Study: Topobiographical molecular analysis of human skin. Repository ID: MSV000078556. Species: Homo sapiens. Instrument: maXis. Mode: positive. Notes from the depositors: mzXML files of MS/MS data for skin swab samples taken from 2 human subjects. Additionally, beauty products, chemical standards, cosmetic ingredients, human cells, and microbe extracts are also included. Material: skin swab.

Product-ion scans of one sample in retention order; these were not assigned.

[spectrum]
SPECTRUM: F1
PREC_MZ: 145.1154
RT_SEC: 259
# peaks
99.085		10
102.012		9
103.074		100
104.099		13
109.098		43
115.073		36
117.090		58
118.094		20
119.092		9
121.965		9
125.103		10
127.007		10
127.110		26
133.016		10

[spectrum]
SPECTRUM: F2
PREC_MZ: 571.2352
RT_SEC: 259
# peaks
124.079		12
133.083		29
160.988		23
177.111		21
179.000		12
197.009		23
199.123		9
201.079		10
221.134		9
237.098		15
377.159		23
378.164		12
395.171		100
396.176		32

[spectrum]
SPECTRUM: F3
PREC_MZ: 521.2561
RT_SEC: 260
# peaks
160.988		14
179.001		19
183.068		14
197.011		18
201.079		17
215.020		13
219.086		21
377.163		53
378.164		11
395.171		100
396.175		27
399.158		9
413.179		15
519.292		11

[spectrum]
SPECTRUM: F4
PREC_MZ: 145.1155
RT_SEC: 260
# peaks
97.102		6
99.078		6
101.094		7
103.073		100
104.004		6
104.079		17
105.065		6
109.100		25
115.074		23
117.089		72
118.088		10
119.086		9
127.107		10
128.107		6

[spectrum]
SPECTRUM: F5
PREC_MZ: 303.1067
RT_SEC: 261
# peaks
102.055		55
137.057		78
138.132		51
155.109		55
199.097		53
207.095		53
209.092		53
215.082		57
223.092		100
235.084		53
237.081		51
253.086		82
269.069		82
286.172		57

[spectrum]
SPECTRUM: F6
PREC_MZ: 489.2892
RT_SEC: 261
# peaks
101.058		19
107.050		16
124.078		23
129.054		19
133.084		29
178.998		18
201.109		100
237.094		17
273.165		17
314.052		24
329.159		32
345.198		24
363.204		19
401.215		55

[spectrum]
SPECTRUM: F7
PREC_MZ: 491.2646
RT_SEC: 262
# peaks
102.063		12
111.042		33
124.080		15
129.052		28
133.086		16
147.064		16
201.109		100
202.114		14
273.168		17
314.050		22
329.157		75
401.214		84
402.219		22
419.219		14

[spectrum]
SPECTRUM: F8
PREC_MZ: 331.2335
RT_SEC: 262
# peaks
105.031		27
113.094		13
139.109		13
149.058		84
150.062		14
157.119		11
165.125		12
201.109		12
203.126		20
277.213		37
278.215		14
293.211		12
295.225		100
296.228		18

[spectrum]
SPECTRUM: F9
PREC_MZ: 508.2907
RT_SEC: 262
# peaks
111.042		64
124.078		60
129.054		30
133.084		69
177.110		32
201.110		75
329.157		100
330.158		30
401.214		98
402.214		32
419.226		53
491.287		33
505.330		61
506.336		33

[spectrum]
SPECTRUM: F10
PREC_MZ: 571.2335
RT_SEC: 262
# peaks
102.066		15
124.079		14
133.083		39
146.092		20
160.990		20
168.105		15
177.110		30
178.998		14
180.000		13
197.011		18
221.137		24
377.165		31
393.153		14
395.169		100

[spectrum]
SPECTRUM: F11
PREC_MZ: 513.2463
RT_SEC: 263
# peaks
102.066		29
111.067		11
124.078		33
133.084		100
144.077		11
146.092		45
155.097		42
168.107		11
177.111		67
199.123		23
221.137		18
309.190		14
321.110		35
511.249		53

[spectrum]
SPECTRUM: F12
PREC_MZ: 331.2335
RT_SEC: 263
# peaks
105.032		34
113.094		9
121.060		9
149.058		100
150.060		10
167.111		9
201.111		9
203.125		19
235.125		9
236.089		9
277.216		13
295.223		38
296.225		11
313.241		9

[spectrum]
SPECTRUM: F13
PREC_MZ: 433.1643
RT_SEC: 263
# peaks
105.030		52
215.123		50
239.099		34
241.138		63
267.031		33
327.140		51
329.161		39
345.151		50
357.087		40
359.101		31
399.198		71
415.228		53
417.211		100
431.226		45

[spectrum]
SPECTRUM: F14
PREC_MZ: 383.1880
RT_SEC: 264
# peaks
126.895		26
163.074		38
195.106		41
204.105		34
215.019		30
217.084		34
234.092		25
236.088		64
274.075		27
288.101		100
320.139		25
345.241		29
381.197		30
381.266		26

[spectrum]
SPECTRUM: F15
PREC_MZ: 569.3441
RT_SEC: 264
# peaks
124.078		15
130.023		59
133.085		36
155.096		23
177.109		27
183.067		16
212.099		19
221.137		34
237.097		20
377.158		18
395.172		75
396.175		24
479.296		100
480.296		60

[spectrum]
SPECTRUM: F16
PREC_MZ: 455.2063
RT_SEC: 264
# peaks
109.060		58
133.085		54
155.100		50
261.105		100
263.082		73
264.128		50
283.087		52
284.148		62
297.061		54
305.119		87
340.131		54
421.257		79
425.212		52
453.211		77

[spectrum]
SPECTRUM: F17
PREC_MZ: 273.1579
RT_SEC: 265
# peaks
111.042		49
119.083		11
121.060		7
129.054		31
137.094		15
147.078		6
165.089		52
166.093		7
183.100		100
184.104		15
201.110		81
202.114		11
255.159		25
271.152		7

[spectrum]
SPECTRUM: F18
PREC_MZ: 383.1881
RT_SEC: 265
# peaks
125.058		42
143.105		66
195.098		44
214.074		42
223.086		44
236.083		45
252.115		42
272.143		40
285.098		45
288.098		100
333.113		40
345.295		40
373.093		60
381.190		64

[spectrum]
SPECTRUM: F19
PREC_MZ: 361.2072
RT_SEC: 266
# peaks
105.032		28
106.035		5
143.105		10
144.979		3
163.073		100
164.076		14
165.079		4
195.100		3
196.051		3
211.054		3
223.077		4
266.145		4
271.156		5
289.174		4

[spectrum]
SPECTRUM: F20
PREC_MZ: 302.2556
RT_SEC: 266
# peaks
105.033		7
119.084		6
177.087		5
183.172		7
223.206		4
236.234		14
249.220		6
264.227		7
265.235		4
266.245		100
267.248		24
268.245		4
284.255		17
285.275		8

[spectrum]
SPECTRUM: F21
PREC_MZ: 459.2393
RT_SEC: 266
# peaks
101.056		27
111.043		46
155.100		32
169.084		26
199.058		27
201.108		33
227.127		30
241.140		70
267.107		25
273.167		33
275.093		29
362.122		34
387.201		26
401.216		100

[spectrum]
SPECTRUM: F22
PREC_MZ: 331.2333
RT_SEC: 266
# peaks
105.031		33
111.042		9
113.094		16
149.058		100
177.087		10
178.092		10
185.113		8
236.088		7
275.198		9
277.219		7
288.241		7
291.162		6
295.225		16
296.223		11

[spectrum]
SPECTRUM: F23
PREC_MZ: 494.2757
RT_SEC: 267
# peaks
102.064		13
111.042		13
124.078		20
133.084		19
143.087		13
177.111		13
221.141		12
259.152		24
273.166		24
302.265		16
401.220		14
459.257		100
460.259		17
491.217		13

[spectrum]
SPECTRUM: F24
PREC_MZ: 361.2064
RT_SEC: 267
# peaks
105.032		30
106.033		4
111.043		5
143.105		100
144.107		16
160.095		4
163.073		96
164.077		17
201.110		27
271.151		45
272.153		19
273.165		6
299.275		5
343.208		7

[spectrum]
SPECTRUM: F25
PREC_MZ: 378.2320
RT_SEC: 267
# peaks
105.032		9
111.045		3
143.105		100
144.108		12
149.055		5
185.078		4
201.111		17
202.117		5
271.151		39
272.155		6
273.167		3
291.175		3
343.210		6
376.223		3

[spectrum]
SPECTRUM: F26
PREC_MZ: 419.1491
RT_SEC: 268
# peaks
105.031		41
120.933		32
185.113		100
195.099		62
201.106		53
213.106		50
223.093		38
245.131		39
273.166		74
274.175		41
375.194		38
385.218		62
399.235		42
417.215		34

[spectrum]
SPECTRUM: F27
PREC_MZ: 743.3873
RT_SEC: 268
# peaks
124.080		8
133.086		8
146.092		10
147.044		9
168.108		20
177.108		10
191.136		8
276.043		8
278.172		8
383.201		100
384.204		60
506.790		8
593.205		9
731.044		9

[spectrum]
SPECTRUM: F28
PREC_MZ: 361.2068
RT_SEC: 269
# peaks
105.031		40
106.035		4
123.045		4
131.008		4
135.055		3
143.085		3
143.107		9
163.073		100
164.076		15
177.090		3
178.045		3
267.077		3
271.155		7
359.224		3

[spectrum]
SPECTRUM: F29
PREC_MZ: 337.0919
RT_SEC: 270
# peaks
105.069		37
117.000		34
129.074		37
168.107		33
193.084		33
198.957		32
223.145		36
232.077		41
238.119		36
241.101		33
248.013		58
295.077		33
335.181		100
335.214		68

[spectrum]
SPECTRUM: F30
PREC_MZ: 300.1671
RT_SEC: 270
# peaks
101.058		9
103.076		22
105.032		24
111.041		12
121.090		10
163.074		100
164.074		9
171.045		9
177.087		34
178.119		10
206.112		10
224.174		9
257.189		14
257.246		10

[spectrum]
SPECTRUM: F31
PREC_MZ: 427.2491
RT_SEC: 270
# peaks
102.066		7
219.095		6
226.098		6
236.086		16
237.080		7
241.191		7
285.118		6
320.112		7
322.124		7
366.134		7
371.167		9
377.269		7
395.276		13
425.212		100

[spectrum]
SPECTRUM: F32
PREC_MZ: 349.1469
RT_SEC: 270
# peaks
101.058		39
139.049		41
141.087		44
151.091		100
165.166		43
178.088		70
197.013		46
217.084		41
226.107		49
227.123		66
235.198		44
277.171		41
287.092		41
347.177		62

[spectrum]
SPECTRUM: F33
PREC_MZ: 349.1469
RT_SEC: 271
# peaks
105.032		56
115.074		21
123.040		35
125.056		21
133.059		24
133.088		23
151.095		22
158.072		21
161.126		21
163.074		22
177.089		100
178.091		31
223.101		22
347.188		30

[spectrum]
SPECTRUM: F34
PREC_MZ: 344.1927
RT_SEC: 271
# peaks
105.032		60
106.034		13
127.103		4
147.096		3
163.074		100
164.077		19
165.077		10
177.089		32
178.093		7
188.075		3
221.092		3
277.174		4
303.171		3
309.194		6

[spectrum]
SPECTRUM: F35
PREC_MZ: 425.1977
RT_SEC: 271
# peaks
129.070		42
189.121		44
230.102		44
246.094		42
273.180		47
299.189		61
301.177		42
303.091		47
326.097		54
334.036		46
422.223		63
423.188		100
423.216		72
423.282		54

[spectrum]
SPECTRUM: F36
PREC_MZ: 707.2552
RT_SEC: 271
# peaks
133.084		20
147.048		9
168.104		10
177.110		13
185.778		8
199.121		13
221.138		8
309.182		9
322.184		11
351.105		14
365.134		100
366.136		19
485.206		9
702.388		9

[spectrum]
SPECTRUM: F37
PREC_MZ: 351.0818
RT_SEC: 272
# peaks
105.032		28
115.076		6
135.104		6
160.979		6
177.088		100
178.093		11
197.080		6
201.111		6
227.060		6
247.162		6
260.114		7
269.098		6
295.222		6
349.192		19

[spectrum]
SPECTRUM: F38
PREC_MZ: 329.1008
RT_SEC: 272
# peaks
105.032		41
123.043		4
141.132		4
149.058		26
153.085		3
177.089		100
178.091		9
187.051		3
201.187		4
236.071		4
277.177		4
286.286		4
318.171		4
327.077		4

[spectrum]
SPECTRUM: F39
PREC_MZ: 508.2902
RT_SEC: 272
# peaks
111.043		17
112.044		11
133.084		15
155.104		12
177.108		11
188.102		15
201.110		53
273.167		100
274.171		17
401.212		100
402.217		25
419.219		15
473.276		24
474.269		13

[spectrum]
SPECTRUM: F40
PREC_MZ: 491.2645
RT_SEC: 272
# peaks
111.042		17
133.080		17
177.093		12
177.109		17
201.110		62
202.112		13
273.167		81
274.168		25
314.050		26
401.215		100
402.216		33
473.276		38
474.274		19
489.255		13

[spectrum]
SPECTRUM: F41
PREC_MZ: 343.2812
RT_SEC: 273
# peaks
105.032		5
163.074		19
164.077		3
240.230		100
241.233		13

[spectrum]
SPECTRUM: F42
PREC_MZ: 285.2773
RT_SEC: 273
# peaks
105.029		10
106.082		7
126.096		4
215.073		4
215.128		5
219.068		5
223.075		5
240.231		100
241.230		14
245.108		4
251.056		5
251.160		5
253.076		4
269.134		4

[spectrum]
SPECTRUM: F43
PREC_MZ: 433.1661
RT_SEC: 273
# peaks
106.068		42
121.100		39
146.102		36
177.091		59
185.015		36
206.167		38
227.125		45
245.138		54
264.005		36
319.193		62
336.186		41
399.230		100
413.146		61
431.241		70

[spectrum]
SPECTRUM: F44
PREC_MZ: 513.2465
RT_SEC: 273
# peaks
102.070		39
120.937		39
124.083		35
133.084		86
144.075		55
146.091		49
161.116		31
221.134		32
259.146		53
260.156		31
321.105		100
322.115		62
414.170		32
511.252		39

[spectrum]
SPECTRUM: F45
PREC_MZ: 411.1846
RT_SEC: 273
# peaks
105.032		5
121.026		7
177.090		4
181.058		4
193.083		28
194.088		5
201.107		6
217.082		100
218.084		20
225.068		5
232.080		5
273.166		8
311.121		5
393.184		5

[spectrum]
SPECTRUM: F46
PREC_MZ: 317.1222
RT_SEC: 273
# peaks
105.033		25
106.035		4
125.060		4
129.051		5
141.099		5
149.058		100
150.062		13
160.988		4
167.101		5
177.092		17
178.072		6
189.011		5
196.104		4
226.119		5

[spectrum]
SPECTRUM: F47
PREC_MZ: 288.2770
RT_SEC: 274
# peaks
105.033		30
106.085		23
113.056		34
129.049		32
169.121		27
191.122		34
197.116		36
201.110		28
209.128		25
229.149		50
240.233		35
241.232		25
271.191		100
286.298		77

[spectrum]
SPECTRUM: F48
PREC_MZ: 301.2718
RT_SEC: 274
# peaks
105.037		10
124.024		8
163.075		16
172.121		10
178.093		10
201.086		9
215.096		15
221.198		10
225.154		9
235.077		9
240.229		100
241.234		26
285.278		16
299.178		27

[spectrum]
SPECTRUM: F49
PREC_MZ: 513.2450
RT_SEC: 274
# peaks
102.066		10
105.037		7
124.079		16
133.083		20
146.093		16
155.096		15
177.112		17
221.136		8
275.172		7
321.106		30
322.106		8
365.202		7
442.208		7
511.251		100

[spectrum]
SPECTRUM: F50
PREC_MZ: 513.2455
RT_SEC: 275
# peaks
120.935		6
133.083		11
155.100		6
177.112		7
178.114		6
188.116		5
196.110		5
318.100		6
321.107		17
321.164		7
443.308		11
477.159		6
481.283		6
511.248		100

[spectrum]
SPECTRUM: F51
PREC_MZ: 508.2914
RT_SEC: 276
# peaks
111.042		41
129.053		28
145.096		30
147.045		21
201.109		70
271.153		27
273.167		100
401.214		91
402.215		28
471.256		23
472.268		24
473.272		64
474.272		28
505.311		20

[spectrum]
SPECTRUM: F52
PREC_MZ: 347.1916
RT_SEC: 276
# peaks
111.042		4
112.998		4
129.053		5
129.089		100
130.091		13
131.083		4
163.071		5
183.101		7
201.112		23
202.113		5
242.234		4
273.168		11
274.169		6
329.193		9

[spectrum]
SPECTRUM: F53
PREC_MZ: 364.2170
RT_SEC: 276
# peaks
129.089		100
130.093		7
165.078		5
183.098		5
201.110		22
202.113		7
243.098		4
251.045		22
265.112		9
273.167		21
275.094		5
329.194		20
330.195		4
347.201		7

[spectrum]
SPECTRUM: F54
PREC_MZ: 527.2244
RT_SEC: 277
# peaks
124.079		73
133.086		92
141.125		35
172.108		37
177.110		100
191.037		36
229.155		35
265.116		38
331.105		41
337.100		35
354.226		35
365.138		38
420.225		35
525.174		41

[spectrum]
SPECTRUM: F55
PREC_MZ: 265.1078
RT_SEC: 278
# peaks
111.041		21
123.011		17
127.003		13
129.021		26
139.005		18
141.019		13
166.999		38
185.009		60
201.108		32
203.023		39
229.089		100
239.060		16
257.067		61
258.065		14

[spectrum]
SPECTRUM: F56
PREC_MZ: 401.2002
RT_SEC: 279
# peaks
101.058		10
102.062		3
111.043		23
112.045		3
129.053		10
165.087		3
183.101		10
201.110		100
202.113		13
255.158		17
256.159		7
265.118		7
273.167		16
274.172		5

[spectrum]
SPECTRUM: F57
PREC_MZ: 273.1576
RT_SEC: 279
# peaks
101.058		27
111.043		74
129.053		97
130.056		12
165.089		10
183.098		15
185.114		11
201.047		13
201.110		100
218.000		10
228.070		14
237.075		12
257.170		11
271.162		9

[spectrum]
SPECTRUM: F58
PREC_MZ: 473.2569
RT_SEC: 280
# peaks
101.058		10
111.042		22
129.052		6
183.099		8
201.110		46
202.113		4
255.157		12
257.132		2
273.167		16
274.171		2
401.215		100
402.219		18
403.220		2

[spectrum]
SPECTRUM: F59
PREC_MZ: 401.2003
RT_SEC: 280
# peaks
101.057		19
111.043		49
129.055		21
183.101		20
185.004		11
199.069		12
201.110		100
202.113		14
219.123		14
229.089		12
255.157		18
265.120		55
273.168		29
399.308		18

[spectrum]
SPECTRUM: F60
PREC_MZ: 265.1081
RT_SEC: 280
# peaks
142.024		17
147.032		24
167.001		22
175.102		18
183.102		32
185.010		49
203.018		22
221.030		36
229.089		100
230.090		19
247.131		20
249.150		23
255.136		17
257.067		62

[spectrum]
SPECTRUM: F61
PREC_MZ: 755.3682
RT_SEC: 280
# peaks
133.084		31
166.086		16
177.110		29
199.128		12
229.089		19
265.117		100
266.126		14
267.116		20
385.219		12
510.257		77
510.755		38
511.263		16
511.760		15
752.368		13

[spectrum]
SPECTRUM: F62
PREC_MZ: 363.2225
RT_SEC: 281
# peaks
105.031		13
111.042		18
129.053		24
145.120		17
155.068		26
163.072		18
163.132		34
164.076		13
201.110		100
217.104		11
245.135		56
255.159		18
265.116		23
345.226		31

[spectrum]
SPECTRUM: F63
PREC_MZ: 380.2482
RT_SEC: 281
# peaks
111.042		20
129.053		14
145.120		19
155.068		13
163.131		38
201.110		100
202.114		19
217.106		19
245.135		58
255.157		15
273.168		14
345.224		30
346.226		13
363.233		18

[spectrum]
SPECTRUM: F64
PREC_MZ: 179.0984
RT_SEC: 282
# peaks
97.990		6
105.032		31
105.066		9
106.037		4
115.053		6
117.068		12
118.076		8
123.042		100
124.044		13
161.094		52
162.095		7
177.088		22

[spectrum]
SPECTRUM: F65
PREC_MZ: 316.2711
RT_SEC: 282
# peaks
105.033		9
106.063		3
149.058		15
177.087		5
179.104		3
197.188		5
250.251		14
251.254		3
262.249		4
263.235		4
278.243		6
280.262		100
281.264		19
298.272		8

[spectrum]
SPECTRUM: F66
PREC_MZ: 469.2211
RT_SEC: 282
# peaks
105.065		32
161.094		50
179.106		67
227.125		96
235.064		46
245.136		100
271.089		34
405.172		37
411.144		34
445.127		33
453.247		51
453.342		38
454.249		71
467.256		36

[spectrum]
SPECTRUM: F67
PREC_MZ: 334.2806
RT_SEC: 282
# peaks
105.033		31
106.034		8
149.059		100
150.060		20
177.090		9
179.103		7
199.092		10
218.116		7
235.101		7
258.116		7
265.121		11
280.261		8
298.264		7
316.282		19

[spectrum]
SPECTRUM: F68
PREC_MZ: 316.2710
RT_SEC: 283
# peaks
105.032		20
149.059		46
177.089		10
197.187		11
214.211		4
250.249		12
251.246		4
263.236		4
268.257		5
278.245		6
280.261		100
281.264		21
292.062		5
298.272		9

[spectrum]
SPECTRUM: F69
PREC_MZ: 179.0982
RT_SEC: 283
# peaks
97.990		7
105.031		100
106.033		10
109.844		8
115.052		16
117.069		12
118.076		10
123.043		59
124.045		13
125.045		7
145.068		8
147.032		11
161.094		38
177.088		75

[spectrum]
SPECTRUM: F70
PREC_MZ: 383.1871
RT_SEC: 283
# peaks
105.032		72
149.056		99
177.088		100
179.007		28
197.003		44
201.108		40
205.080		30
209.092		27
288.099		33
292.099		29
297.102		28
363.207		35
366.193		29
379.092		34

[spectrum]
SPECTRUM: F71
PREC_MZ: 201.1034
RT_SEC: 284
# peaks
101.057		36
105.032		17
111.042		100
112.044		10
113.046		5
129.052		96
130.057		5
147.062		12
161.094		6
166.998		6
177.094		5
183.102		7
185.006		6
186.011		5

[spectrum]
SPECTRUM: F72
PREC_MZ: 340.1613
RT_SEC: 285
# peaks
105.032		20
123.042		2
163.073		6
177.090		100
178.092		10
195.099		2
201.110		10

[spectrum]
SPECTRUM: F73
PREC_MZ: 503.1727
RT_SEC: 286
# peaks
105.032		10
149.060		12
177.090		13
177.113		12
201.111		13
221.135		10
261.107		16
317.162		10
342.123		100
343.125		20
361.089		16
379.106		32
441.339		10
501.285		12

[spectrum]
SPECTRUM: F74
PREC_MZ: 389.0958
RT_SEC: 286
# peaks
106.035		14
149.022		15
165.020		13
177.089		20
193.059		13
201.104		20
217.082		16
251.043		20
272.143		13
273.027		100
274.030		36
291.186		13
311.111		13
387.180		83

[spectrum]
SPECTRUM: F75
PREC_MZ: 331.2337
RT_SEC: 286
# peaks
105.031		23
113.092		19
149.057		100
150.059		13
153.086		8
165.125		8
183.136		7
185.116		14
203.124		17
259.203		8
277.214		30
295.225		60
295.264		8
296.225		17

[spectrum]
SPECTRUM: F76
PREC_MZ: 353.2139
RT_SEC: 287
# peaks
99.040		50
117.070		44
125.092		42
141.021		46
149.089		48
203.033		44
215.027		50
274.068		44
284.139		44
291.047		69
313.054		52
335.233		50
351.176		100
351.212		62

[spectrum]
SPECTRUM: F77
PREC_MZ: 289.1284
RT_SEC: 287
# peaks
105.033		65
111.079		50
129.053		80
163.076		67
172.983		67
201.109		100
215.122		46
224.135		50
244.170		48
249.069		50
249.113		50
271.111		50
273.170		54
287.282		72

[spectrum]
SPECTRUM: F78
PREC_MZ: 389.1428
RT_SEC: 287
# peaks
105.033		32
111.079		8
123.040		8
139.051		6
149.019		8
177.089		100
178.091		18
195.099		7
198.067		6
227.161		7
241.089		6
248.147		7
273.027		17
387.176		57

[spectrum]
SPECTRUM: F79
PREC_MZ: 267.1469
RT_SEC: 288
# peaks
91.054		8
105.033		24
106.034		8
123.078		6
123.117		8
124.066		6
125.132		7
127.110		7
141.118		7
163.074		11
177.090		100
178.092		22
181.122		7
223.208		7

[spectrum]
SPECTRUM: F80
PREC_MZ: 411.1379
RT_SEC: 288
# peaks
105.032		35
127.078		7
133.098		7
177.089		35
178.089		9
181.088		7
185.096		7
217.082		100
218.085		24
226.077		7
281.049		16
347.107		19
359.246		9
393.262		13

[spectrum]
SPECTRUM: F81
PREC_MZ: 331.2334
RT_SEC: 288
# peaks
105.032		36
106.039		6
121.100		5
122.105		5
122.921		5
129.054		7
149.057		100
150.061		16
153.090		5
167.143		5
211.131		6
279.228		10
295.221		8
329.091		5

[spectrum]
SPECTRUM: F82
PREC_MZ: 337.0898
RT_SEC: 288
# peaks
111.045		9
125.060		7
159.008		8
177.963		8
216.072		8
221.077		7
239.970		10
267.057		7
270.139		8
279.052		12
295.016		13
298.062		7
335.179		11
335.217		100

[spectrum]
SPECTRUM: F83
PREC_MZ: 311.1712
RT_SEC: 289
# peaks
105.033		14
111.042		6
178.998		8
197.008		10
205.121		7
209.115		46
223.076		15
232.084		7
237.110		100
238.110		8
251.053		7
255.120		45
269.063		8
293.172		16

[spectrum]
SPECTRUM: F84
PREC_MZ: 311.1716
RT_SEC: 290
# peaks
105.031		18
117.072		12
160.988		20
164.030		12
177.090		26
209.116		56
223.079		67
232.081		13
237.111		100
238.113		47
251.060		13
255.120		72
275.198		16
293.167		15

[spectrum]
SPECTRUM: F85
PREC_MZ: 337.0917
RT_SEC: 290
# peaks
112.087		18
119.086		16
192.146		16
195.098		18
205.118		17
211.092		17
234.050		17
261.209		19
295.029		29
305.151		17
316.279		23
317.286		17
334.291		30
335.215		100

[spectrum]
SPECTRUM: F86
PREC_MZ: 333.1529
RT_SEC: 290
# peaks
105.031		23
107.069		4
122.926		4
149.058		100
173.128		5
203.041		5
238.251		5
241.111		5
252.267		4
257.176		4
296.229		5
303.025		5
316.284		28
317.293		4

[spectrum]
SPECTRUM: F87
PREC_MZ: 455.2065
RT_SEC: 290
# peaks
105.033		49
123.078		45
133.078		47
141.117		45
155.099		49
195.098		49
223.068		45
223.089		47
258.098		49
261.105		100
265.135		62
281.141		47
356.651		53
453.235		73

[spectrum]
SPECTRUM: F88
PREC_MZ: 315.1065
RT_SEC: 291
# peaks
105.031		52
106.036		5
137.136		6
149.057		100
150.061		14
163.074		5
177.088		43
178.093		11
201.845		5
225.785		6
265.089		6
274.167		6
297.270		5
313.159		24

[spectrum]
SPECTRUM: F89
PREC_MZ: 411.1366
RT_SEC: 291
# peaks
105.033		11
177.089		33
184.075		5
215.018		7
217.081		100
218.084		20
219.085		8
232.093		5
235.083		8
259.163		5
281.052		15
315.108		9
408.201		8
409.181		27

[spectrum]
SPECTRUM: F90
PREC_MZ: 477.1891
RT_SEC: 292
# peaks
105.032		100
124.077		25
146.097		26
178.094		41
235.125		37
260.137		27
279.154		37
283.182		30
289.097		27
330.127		26
365.136		31
376.667		26
474.334		29
475.264		34

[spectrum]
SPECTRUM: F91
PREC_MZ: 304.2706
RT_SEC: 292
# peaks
163.072		23
173.145		25
179.002		22
193.057		23
196.049		22
238.245		37
251.235		41
253.096		23
256.294		24
268.261		50
285.284		31
286.273		100
287.273		43
289.158		23
